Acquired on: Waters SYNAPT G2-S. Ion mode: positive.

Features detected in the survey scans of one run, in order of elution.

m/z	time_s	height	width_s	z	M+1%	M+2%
146.060	213	5.2e2	7	-	-	-
226.180	213	4.5e2	17	-	-	-
263.084	213	4.4e2	6	-	-	-
301.211	214	1.4e3	6	-	-	-
159.149	214	1.1e3	7	-	-	-
116.070	214	5.4e2	30	-	-	-
111.092	214	4.9e2	12	-	-	-
463.253	214	4.9e2	9	-	-	-
158.027	215	1.3e3	4	-	-	-
132.102	215	1.1e3	8	-	-	-
182.190	215	1.1e3	45	-	-	-
124.087	215	4.6e2	17	-	-	-
223.171	215	3.7e2	4	-	-	-
402.096	215	3.3e2	14	-	-	-
268.299	216	1.7e3	62	-	-	-
495.044	216	8.4e2	7	-	-	-
107.049	216	7.8e2	15	-	-	-
309.110	216	6.8e2	11	-	-	-
781.144	216	5.9e2	15	1	26	-
170.128	216	5.1e2	10	-	-	-
365.101	216	4.5e2	10	-	-	-
441.185	216	4.2e2	18	-	-	-
182.081	216	3.9e2	10	-	-	-
124.024	216	3.8e2	32	-	-	-
333.029	216	3.5e2	15	-	-	-
419.132	217	1.6e3	6	1	24	-
123.044	217	1.6e3	6	-	-	-
479.070	217	1.4e3	7	1	24	-
132.138	217	1.1e3	9	-	-	-
195.112	217	9.5e2	14	-	-	-
133.064	217	7.9e2	14	-	-	-
463.095	217	7.3e2	7	1	31	-
310.211	217	6.9e2	11	-	-	-
267.100	217	6.6e2	9	-	-	-
339.123	217	5.4e2	11	-	-	-
425.213	217	4.6e2	10	-	-	-
273.075	217	4.6e2	7	-	-	-
705.129	217	4.3e2	29	-	-	-
570.594	217	3.5e2	49	1	53	-
188.029	218	3.9e2	5	-	-	-
326.377	219	6.5e2	14	-	-	-
615.400	219	4.5e2	16	-	-	-
199.063	220	5.6e2	5	-	-	-
154.086	220	4.7e2	8	-	-	-
274.050	220	4.3e2	5	-	-	-
239.163	220	4.1e2	7	-	-	-
149.134	220	4.1e2	11	-	-	-
221.044	220	3.5e2	5	-	-	-
814.259	220	3.3e2	7	-	-	-
147.044	221	1.1e3	9	-	-	-
223.168	221	7.6e2	8	-	-	-
237.147	221	6.3e2	9	-	-	-
612.180	221	4.8e2	21	-	-	-
205.159	221	3.3e2	9	-	-	-
814.249	222	3.3e2	6	-	-	-
212.236	222	3.3e2	23	-	-	-
165.066	223	3.8e2	5	-	-	-
536.166	224	3.9e2	6	-	-	-
481.311	224	3.8e2	10	-	-	-
146.118	226	9.7e2	10	1	15	-
310.164	226	7.4e2	11	-	-	-
138.102	228	1.2e3	7	-	-	-
256.103	228	1.1e3	5	-	-	-
507.028	228	5.1e2	5	-	-	-
282.095	228	3.7e2	6	-	-	-
173.081	228	3.3e2	8	-	-	-
232.153	229	1.6e3	9	1	17	-
659.277	229	1.1e3	5	-	-	-
404.229	230	4.7e2	8	-	-	-
258.279	230	3.6e2	9	-	-	-
251.149	231	7.2e2	6	-	-	-
420.199	231	6.9e2	5	-	-	-
305.013	231	6.6e2	5	-	-	-
404.223	231	6.5e2	6	1	33	-
289.041	231	4.8e2	4	-	-	-
197.116	231	3.3e2	4	-	-	-
800.245	232	8.0e2	7	-	-	-
160.097	232	6.5e2	4	-	-	-
237.123	232	6.2e2	4	-	-	-
799.235	232	5.8e2	6	-	-	-
343.043	232	3.8e2	5	-	-	-
179.045	232	3.7e2	4	-	-	-
125.035	232	3.7e2	5	-	-	-
320.987	232	3.4e2	4	-	-	-
191.045	233	9.5e2	5	-	-	-
155.045	233	5.7e2	5	-	-	-
142.085	233	3.7e2	5	-	-	-
285.121	234	3.4e2	5	-	-	-
158.422	234	3.4e2	8	-	-	-
162.055	235	1.5e3	5	1	10	-
322.937	235	1.3e3	6	-	-	-
189.051	235	1.1e3	4	-	-	-
269.007	235	9.9e2	4	-	-	-
112.112	235	9.5e2	8	-	-	-
290.989	235	9.0e2	5	-	-	-
315.227	235	8.0e2	5	-	-	-
158.408	235	7.5e2	5	-	-	-
266.138	235	6.2e2	8	-	-	-
158.436	235	6.2e2	5	-	-	-
149.059	235	4.8e2	5	-	-	-
